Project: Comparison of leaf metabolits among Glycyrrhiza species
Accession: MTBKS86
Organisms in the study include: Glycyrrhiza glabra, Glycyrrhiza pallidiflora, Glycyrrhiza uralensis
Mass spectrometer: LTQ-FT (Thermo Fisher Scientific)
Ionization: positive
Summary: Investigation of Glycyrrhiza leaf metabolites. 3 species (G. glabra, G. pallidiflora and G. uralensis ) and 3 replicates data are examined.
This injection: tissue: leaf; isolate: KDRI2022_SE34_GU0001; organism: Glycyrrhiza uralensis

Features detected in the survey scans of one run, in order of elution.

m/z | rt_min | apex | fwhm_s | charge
376.038 | 36.59 | 2.8e5 | 19 | -
531.113 | 36.62 | 1.8e6 | 7 | 1
553.096 | 36.62 | 2.6e5 | 7 | 1
1061.222 | 36.62 | 1.3e5 | 7 | 1
378.038 | 36.66 | 3.8e5 | 6 | -
376.040 | 36.66 | 3.7e5 | 6 | -
235.181 | 36.66 | 3.4e5 | 17 | -
380.033 | 36.66 | 1.1e5 | 10 | -
870.436 | 36.76 | 4.3e5 | 7 | 1
875.391 | 36.76 | 4.2e5 | 7 | 1
547.146 | 36.76 | 2.9e5 | 7 | 1
835.398 | 36.76 | 1.3e5 | 7 | 1
703.311 | 36.79 | 1.2e5 | 9 | -
517.134 | 36.81 | 5.2e6 | 6 | 1
258.567 | 36.81 | 1.2e5 | 7 | 2
1033.265 | 36.83 | 1.2e6 | 9 | 1
1055.248 | 36.83 | 2.9e5 | 9 | 1
269.081 | 36.83 | 2.0e5 | 5 | 1
1050.291 | 36.83 | 1.2e5 | 10 | 1
539.117 | 36.85 | 5.4e5 | 11 | 1
378.037 | 36.85 | 3.4e5 | 8 | 1
235.181 | 36.85 | 3.1e5 | 5 | 1
258.568 | 36.85 | 2.9e5 | 9 | 2
269.081 | 36.85 | 1.9e5 | 8 | 1
517.150 | 36.85 | 1.5e5 | 9 | -
258.570 | 36.85 | 1.3e5 | 7 | 2
928.342 | 36.88 | 1.7e5 | 7 | 1
1125.412 | 36.88 | 1.3e5 | 13 | 1
412.212 | 36.90 | 3.4e5 | 7 | 1
376.038 | 36.90 | 3.0e5 | 17 | 1
376.039 | 36.97 | 2.5e5 | 7 | -
702.307 | 36.99 | 5.1e5 | 7 | 1
483.221 | 36.99 | 1.2e5 | 7 | 1
235.181 | 37.04 | 2.7e5 | 11 | -
378.037 | 37.17 | 2.9e5 | 7 | -
886.430 | 37.22 | 3.2e5 | 10 | 1
891.386 | 37.22 | 2.6e5 | 10 | 1
235.181 | 37.26 | 2.9e5 | 21 | -
702.307 | 37.28 | 3.5e5 | 8 | 1
376.038 | 37.30 | 2.5e5 | 10 | -
468.275 | 37.41 | 1.1e6 | 10 | 1
549.124 | 37.41 | 1.3e5 | 8 | 1
718.302 | 37.43 | 1.3e5 | 9 | 1
1245.594 | 37.45 | 1.2e5 | 8 | 1
1231.615 | 37.48 | 1.1e5 | 8 | 1
700.291 | 37.50 | 6.9e5 | 8 | 1
378.037 | 37.50 | 2.5e5 | 6 | -
394.208 | 37.52 | 3.9e5 | 7 | 1
399.163 | 37.52 | 3.3e5 | 10 | -
770.383 | 37.52 | 1.4e5 | 7 | 1
775.338 | 37.52 | 1.3e5 | 7 | 1
484.270 | 37.55 | 4.5e5 | 14 | 1
610.285 | 37.55 | 1.6e5 | 93 | -
376.038 | 37.57 | 2.9e5 | 14 | 1
482.291 | 37.66 | 1.4e6 | 8 | 1
452.280 | 37.68 | 9.7e5 | 9 | 1
692.387 | 37.71 | 8.2e5 | 8 | 1
697.342 | 37.71 | 6.9e5 | 10 | 1
639.339 | 37.71 | 6.4e5 | 8 | 1
394.208 | 37.71 | 1.6e5 | 6 | -
657.349 | 37.71 | 9.9e4 | 8 | 1
477.286 | 37.73 | 1.1e5 | 10 | 1
659.311 | 37.73 | 1.0e5 | 10 | 2
702.307 | 37.76 | 2.8e5 | 10 | 1
729.369 | 37.76 | 2.7e5 | 8 | 1
376.038 | 37.76 | 2.3e5 | 10 | -
724.413 | 37.76 | 2.2e5 | 8 | 1
536.177 | 37.82 | 1.3e5 | 9 | 1
519.150 | 37.82 | 1.1e5 | 9 | 1
498.286 | 37.84 | 3.4e5 | 9 | 1
378.036 | 37.87 | 2.8e5 | 30 | 1
235.181 | 37.87 | 2.4e5 | 6 | 1
810.919 | 37.87 | 1.2e5 | 95 | -
609.281 | 37.91 | 3.8e5 | 95 | -
287.055 | 37.91 | 1.6e5 | 8 | 1
482.291 | 37.94 | 6.5e5 | 8 | 1
287.055 | 37.94 | 1.5e5 | 8 | 1
235.181 | 37.98 | 2.5e5 | 23 | -
464.280 | 37.98 | 1.9e5 | 8 | 1
466.296 | 38.05 | 1.2e6 | 8 | 1
376.040 | 38.05 | 2.5e5 | 8 | -
498.286 | 38.07 | 1.7e5 | 8 | 1
688.291 | 38.14 | 1.0e5 | 7 | 1
702.307 | 38.19 | 3.2e6 | 9 | 1
702.274 | 38.19 | 6.2e5 | 7 | 1
702.294 | 38.19 | 4.2e5 | 7 | 1
839.409 | 38.19 | 1.8e5 | 7 | 1
351.154 | 38.19 | 1.1e5 | 7 | 2
700.292 | 38.19 | 1.1e5 | 9 | 1
468.275 | 38.21 | 1.7e5 | 9 | 1
718.302 | 38.21 | 1.0e5 | 19 | 1
376.040 | 38.23 | 1.5e5 | 6 | -
533.130 | 38.26 | 1.8e5 | 8 | 1
1392.659 | 38.26 | 1.2e5 | 8 | 1
708.381 | 38.29 | 1.1e6 | 10 | 1
713.337 | 38.29 | 1.0e6 | 10 | 1
655.334 | 38.29 | 4.8e5 | 10 | 1
673.344 | 38.29 | 3.1e5 | 10 | 1
713.302 | 38.29 | 2.0e5 | 8 | 1
708.347 | 38.29 | 1.9e5 | 8 | 1
